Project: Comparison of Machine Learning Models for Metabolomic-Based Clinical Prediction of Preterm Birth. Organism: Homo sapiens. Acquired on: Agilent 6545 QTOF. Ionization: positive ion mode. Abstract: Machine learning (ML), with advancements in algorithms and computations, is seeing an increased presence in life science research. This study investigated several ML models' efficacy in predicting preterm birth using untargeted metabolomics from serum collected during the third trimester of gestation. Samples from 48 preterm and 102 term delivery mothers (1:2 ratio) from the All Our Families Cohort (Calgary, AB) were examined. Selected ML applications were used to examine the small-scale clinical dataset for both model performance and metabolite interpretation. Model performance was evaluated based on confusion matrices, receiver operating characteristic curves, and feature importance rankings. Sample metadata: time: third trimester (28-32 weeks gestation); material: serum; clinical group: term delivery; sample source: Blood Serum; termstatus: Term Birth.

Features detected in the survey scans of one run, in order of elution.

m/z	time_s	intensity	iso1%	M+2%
231.174	566	4.7e2	-	-
483.254	566	3.9e2	-	-
227.101	567	9.5e2	-	-
573.365	567	7.5e2	-	-
360.147	567	5.2e2	-	-
417.147	567	4.9e2	-	-
418.163	567	4.7e2	-	-
434.149	567	3.8e2	-	-
259.169	567	1.4e3	-	-
228.101	567	6.9e2	-	-
391.187	567	5.5e2	-	-
502.838	567	1.8e3	56	-
367.208	567	7.0e2	-	-
157.575	567	6.0e2	-	-
178.088	568	7.2e2	-	-
332.330	568	6.2e2	-	-
277.177	568	4.4e2	-	-
660.487	568	1.2e3	-	-
305.208	568	1.1e3	-	-
485.145	568	1.0e3	-	-
325.176	568	4.5e2	-	-
478.292	568	4.8e2	-	-
666.916	568	4.4e2	-	-
472.312	569	5.7e2	-	-
295.188	569	4.5e2	-	-
505.817	570	1.9e3	35	-
451.941	570	4.2e2	-	-
387.271	570	1.0e3	-	-
666.415	570	6.3e2	-	-
466.616	570	4.1e2	63	-
481.326	570	1.1e3	-	-
319.224	570	5.9e2	-	-
359.218	571	1.1e3	-	-
215.582	571	6.1e2	-	-
317.172	571	4.4e2	-	-
200.094	571	4.2e2	-	-
249.182	571	2.0e3	-	-
332.137	571	1.1e3	-	-
644.903	571	6.7e2	-	-
310.156	571	5.6e2	-	-
617.464	571	4.5e2	-	-
350.127	571	4.3e2	-	-
341.208	572	7.0e2	-	-
334.136	572	4.1e2	-	-
372.109	572	3.9e2	-	-
279.156	572	8.6e2	-	-
287.632	573	4.8e2	-	-
663.938	573	3.8e2	-	-
644.402	573	9.7e2	-	-
459.815	573	3.9e2	-	-
200.201	574	6.9e2	-	-
641.924	574	6.4e2	-	-
288.633	574	4.6e2	-	-
623.422	574	4.2e2	-	-
472.814	574	3.7e2	-	-
209.154	574	5.9e2	-	-
619.911	574	8.0e2	-	-
568.338	574	4.8e2	-	-
458.812	575	2.3e3	-	-
616.461	575	1.2e3	-	-
899.588	575	4.7e2	-	-
504.305	575	4.3e2	-	-
437.265	575	3.8e2	-	-
260.639	575	3.8e2	-	-
461.791	575	2.3e3	-	-
622.419	575	1.9e3	-	-
622.390	575	1.8e3	55	-
482.323	575	1.0e3	-	-
291.647	575	8.5e2	-	-
383.166	575	4.9e2	-	-
450.298	576	6.1e2	-	-
459.313	576	1.1e3	-	-
566.320	576	8.6e2	39	-
373.198	576	5.0e2	-	-
285.334	577	5.5e2	-	-
666.438	577	4.4e2	-	-
168.578	577	3.9e2	-	-
311.145	577	3.7e2	-	-
481.276	577	9.1e2	-	-
428.286	578	6.3e2	-	-
856.566	578	4.7e2	-	-
313.096	578	6.7e2	-	-
359.218	578	5.0e2	-	-
335.218	578	4.7e2	-	-
307.224	578	4.1e2	-	-
500.274	578	9.4e2	38	-
598.399	578	8.0e2	42	-
485.309	578	5.7e2	-	-
123.043	578	3.7e2	-	-
291.231	579	1.3e3	27	-
363.177	579	5.9e2	-	-
620.413	579	5.6e2	-	-
527.302	579	4.7e2	-	-
572.435	579	1.3e3	31	-
179.106	579	8.9e2	-	-
258.624	579	8.7e2	-	-
367.172	579	3.8e2	-	-
321.239	579	3.7e2	-	-
600.376	579	2.0e3	64	-
597.898	579	1.2e3	-	-
157.083	580	8.0e2	-	-
605.386	580	4.4e2	-	-
436.799	580	2.3e3	48	-
271.137	580	6.8e2	-	-
270.623	580	5.2e2	-	-
576.387	581	9.0e2	-	-
524.273	581	6.8e2	-	-
235.168	581	4.8e2	-	-
347.218	581	7.1e2	-	-
293.150	581	4.7e2	-	-
500.638	581	5.2e2	-	-
576.888	582	4.2e2	-	-
140.068	582	1.8e3	-	-
200.201	583	1.0e3	-	-
547.297	583	6.8e2	-	-
287.633	583	1.7e3	31	-
627.298	583	1.2e3	-	-
855.562	583	1.0e3	-	-
289.632	583	8.8e2	-	-
619.256	583	7.2e2	-	-
271.658	583	4.2e2	-	-
621.280	583	3.7e2	-	-
287.131	583	1.6e3	-	-
575.885	583	1.5e3	-	-
812.540	583	8.0e2	-	-
801.985	583	6.6e2	81	-
303.647	583	5.1e2	-	-
559.296	583	4.5e2	-	-
550.302	583	3.6e2	-	-
288.633	584	2.0e3	39	-
610.308	584	1.6e3	28	-
546.796	584	6.7e2	-	-
548.298	584	5.7e2	-	-
500.973	584	3.7e2	-	-
558.292	584	6.8e2	54	-
600.279	584	6.6e2	-	-
567.371	584	4.9e2	-	-
642.246	584	4.7e2	65	-
265.143	584	3.8e2	-	-
545.860	584	3.8e2	-	-
604.290	584	1.1e3	-	-
415.287	584	7.2e2	-	-
972.575	584	5.2e2	-	-
281.644	584	4.7e2	-	-
406.273	584	4.7e2	-	-
305.136	584	4.1e2	-	-
551.312	585	9.9e2	60	-
806.581	585	5.7e2	-	-
448.289	585	4.6e2	-	-
523.346	585	7.9e2	-	-
299.218	585	6.4e2	-	-
628.297	585	4.3e2	-	-
299.131	585	3.7e2	-	-
811.537	585	1.9e3	-	-
717.449	585	3.8e2	-	-
300.633	586	5.7e2	-	-
554.875	586	4.5e2	-	-
299.632	586	3.8e2	-	-
368.194	586	3.7e2	-	-
326.377	586	1.4e3	-	-
233.193	586	3.7e2	-	-
414.786	587	1.7e3	-	-
219.196	587	1.3e3	-	-
236.222	587	6.5e2	-	-
485.963	587	5.0e2	-	-
314.341	587	4.8e2	-	-
325.176	587	4.6e2	-	-
553.872	587	2.0e3	57	-
273.110	587	1.9e3	-	-
307.166	587	1.0e3	-	-
291.193	587	7.1e2	-	-
255.175	587	4.7e2	-	-
339.191	587	3.9e2	-	-
528.409	588	1.0e3	-	-
411.271	588	2.2e3	20	-
417.765	588	1.6e3	28	-
327.213	588	6.0e2	-	-
695.937	588	4.3e2	-	-
469.635	588	4.1e2	-	-
454.291	589	5.8e2	-	-
486.298	589	4.7e2	-	-
556.851	589	1.8e3	45	-
534.365	589	1.6e3	-	-
695.436	589	5.9e2	-	-
692.958	589	3.9e2	-	-
347.161	589	1.0e3	24	-
352.199	589	5.9e2	-	-
762.555	590	8.2e2	40	-
396.254	590	4.6e2	-	-
319.224	590	6.2e2	-	-
456.947	590	4.5e2	-	-
279.195	590	1.3e3	-	-
535.339	590	8.5e2	-	-
347.181	590	5.1e2	-	-
393.274	590	3.7e2	-	-
391.164	591	7.2e2	-	-
315.231	591	5.5e2	-	-
392.773	591	7.6e2	-	-
263.198	591	5.7e2	-	-
532.360	592	1.3e3	41	-
